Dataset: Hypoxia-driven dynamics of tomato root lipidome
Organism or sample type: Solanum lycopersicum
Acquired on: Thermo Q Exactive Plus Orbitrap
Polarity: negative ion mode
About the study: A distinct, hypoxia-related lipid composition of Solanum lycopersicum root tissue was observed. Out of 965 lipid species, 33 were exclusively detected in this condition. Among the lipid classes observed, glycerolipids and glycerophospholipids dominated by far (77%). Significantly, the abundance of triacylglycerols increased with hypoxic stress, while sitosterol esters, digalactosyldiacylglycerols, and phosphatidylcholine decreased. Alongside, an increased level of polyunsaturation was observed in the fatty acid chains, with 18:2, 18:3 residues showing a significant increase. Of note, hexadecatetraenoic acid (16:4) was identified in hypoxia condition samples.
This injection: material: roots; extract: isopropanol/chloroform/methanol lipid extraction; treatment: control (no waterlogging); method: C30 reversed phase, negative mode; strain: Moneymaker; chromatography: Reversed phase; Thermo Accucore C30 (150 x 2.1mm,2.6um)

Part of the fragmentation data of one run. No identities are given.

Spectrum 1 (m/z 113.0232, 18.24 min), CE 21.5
68.9942, 999

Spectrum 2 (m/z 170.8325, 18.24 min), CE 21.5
170.8324, 999 | 152.0496, 39 | 127.9315, 40 | 127.1115, 56 | 127.0752, 432 | 126.0994, 60 | 109.0643, 75 | 99.0435, 51 | 83.0482, 44 | 71.0115, 198

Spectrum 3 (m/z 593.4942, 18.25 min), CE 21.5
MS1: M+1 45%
593.4941, 999 | 65.9454, 58 | 65.9415, 9

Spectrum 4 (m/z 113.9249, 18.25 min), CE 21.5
113.9249, 999 | 97.9299, 124 | 83.9564, 6 | 69.9976, 257 | 68.9943, 300 | 51.9976, 7

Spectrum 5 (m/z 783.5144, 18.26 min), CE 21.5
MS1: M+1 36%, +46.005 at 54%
783.5143, 29 | 545.2847, 152 | 163.0325, 999

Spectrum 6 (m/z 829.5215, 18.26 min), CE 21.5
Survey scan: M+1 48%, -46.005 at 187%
783.5121, 181 | 742.5563, 55 | 591.0959, 58 | 545.2872, 275 | 511.1752, 55 | 492.9687, 50 | 456.7583, 50 | 407.8394, 54 | 346.1805, 48 | 310.6740, 49 | 196.0873, 52 | 163.0325, 999

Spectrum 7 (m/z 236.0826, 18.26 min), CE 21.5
236.0833, 242 | 204.9398, 140 | 190.9283, 110 | 178.0403, 999 | 176.0244, 646 | 174.0090, 272 | 145.9294, 107 | 135.9925, 86 | 107.9247, 93 | 103.9299, 92 | 103.9189, 349 | 101.8984, 82 | 91.9299, 224 | 74.9000, 95

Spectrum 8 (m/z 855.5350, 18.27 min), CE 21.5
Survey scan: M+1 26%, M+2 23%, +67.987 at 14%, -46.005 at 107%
809.5271, 182 | 642.6532, 60 | 545.2830, 291 | 510.8378, 57 | 464.7113, 60 | 387.7935, 61 | 331.0175, 68 | 164.1586, 65 | 163.0327, 999 | 95.0824, 57

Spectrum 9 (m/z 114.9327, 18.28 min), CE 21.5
114.9328, 999 | 99.9244, 662 | 97.9299, 114 | 68.9943, 102

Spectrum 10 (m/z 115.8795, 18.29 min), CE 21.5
99.9244, 999 | 69.5006, 325

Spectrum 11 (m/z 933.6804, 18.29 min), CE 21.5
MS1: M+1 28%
921.4118, 23 | 793.5779, 21 | 715.5123, 999 | 714.5077, 323 | 453.2815, 39 | 452.2800, 37 | 320.7056, 22 | 280.2364, 211 | 279.2329, 442 | 256.2645, 21 | 256.2375, 47 | 255.2325, 157 | 116.9276, 34

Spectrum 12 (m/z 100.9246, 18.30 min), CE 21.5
100.9247, 999 | 83.9293, 22

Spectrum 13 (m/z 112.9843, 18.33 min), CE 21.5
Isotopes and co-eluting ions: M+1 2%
112.9843, 94 | 68.9943, 999

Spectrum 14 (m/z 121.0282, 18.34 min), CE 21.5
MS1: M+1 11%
121.0282, 999 | 70.8940, 89 | 70.8897, 100

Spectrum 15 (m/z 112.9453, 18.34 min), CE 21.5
68.9943, 999

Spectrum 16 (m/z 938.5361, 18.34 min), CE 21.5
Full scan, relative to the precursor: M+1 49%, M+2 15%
938.5366, 999 | 892.5252, 92 | 704.5506, 33 | 577.8138, 32 | 542.2118, 104 | 541.2123, 57 | 472.3657, 32

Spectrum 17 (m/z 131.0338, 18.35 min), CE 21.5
131.0336, 70 | 123.0822, 37 | 113.9250, 999 | 99.9245, 327 | 98.9462, 36 | 98.9377, 78 | 87.0436, 214 | 82.0088, 31

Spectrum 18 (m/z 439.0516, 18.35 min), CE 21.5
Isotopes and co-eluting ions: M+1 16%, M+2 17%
325.0591, 999 | 126.8337, 70 | 112.9842, 943 | 73.0810, 61

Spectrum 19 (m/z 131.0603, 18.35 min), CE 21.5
131.0603, 999 | 113.9249, 879 | 113.0229, 40 | 99.9244, 254 | 98.9377, 94 | 87.0435, 171 | 85.0643, 55

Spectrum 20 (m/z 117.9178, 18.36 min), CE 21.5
117.9179, 370 | 101.9228, 46 | 100.9245, 152 | 99.9244, 999

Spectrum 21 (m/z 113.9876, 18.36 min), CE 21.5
113.9879, 138 | 97.9299, 363 | 69.9976, 913 | 68.9943, 999 | 59.0486, 37

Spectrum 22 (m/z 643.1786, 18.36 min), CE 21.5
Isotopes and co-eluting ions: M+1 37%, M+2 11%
596.9401, 32 | 158.9744, 999 | 115.9194, 457 | 100.9322, 186 | 90.9083, 24

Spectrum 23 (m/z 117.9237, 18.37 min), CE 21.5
117.9273, 999 | 101.9227, 24 | 100.9245, 90 | 99.9244, 579

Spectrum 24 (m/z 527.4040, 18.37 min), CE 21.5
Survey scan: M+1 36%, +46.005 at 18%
527.4026, 999 | 499.4092, 75 | 329.3061, 16 | 163.0326, 211 | 147.0553, 50 | 98.1326, 15 | 94.8862, 17 | 51.9987, 14

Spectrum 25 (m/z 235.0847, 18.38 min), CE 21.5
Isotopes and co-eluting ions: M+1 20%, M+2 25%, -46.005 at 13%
202.9402, 291 | 178.0401, 211 | 174.0094, 158 | 173.0108, 317 | 146.9587, 481 | 145.0157, 999 | 128.9843, 259 | 106.9269, 345 | 103.9192, 167 | 102.9319, 216 | 90.9320, 640 | 81.0634, 126

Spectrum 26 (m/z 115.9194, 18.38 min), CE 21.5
115.9194, 999 | 99.9244, 111

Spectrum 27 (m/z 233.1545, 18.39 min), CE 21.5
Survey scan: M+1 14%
233.1542, 999 | 204.9622, 8 | 201.9397, 11 | 200.9391, 11 | 195.0359, 8 | 188.9422, 13 | 163.0334, 8 | 159.8929, 7 | 83.0485, 14 | 75.0966, 6 | 71.9067, 7

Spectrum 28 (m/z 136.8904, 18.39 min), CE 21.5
136.8906, 999 | 99.0629, 14 | 93.0332, 154 | 90.0733, 13 | 70.9453, 60

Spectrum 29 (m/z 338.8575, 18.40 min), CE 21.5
248.8255, 999 | 176.0044, 85 | 163.1115, 420 | 71.0167, 129 | 71.0128, 283

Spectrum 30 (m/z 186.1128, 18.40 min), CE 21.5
186.1127, 999 | 158.8923, 355 | 142.8974, 165 | 139.8886, 69 | 125.0959, 574 | 70.0753, 30 | 63.0881, 36
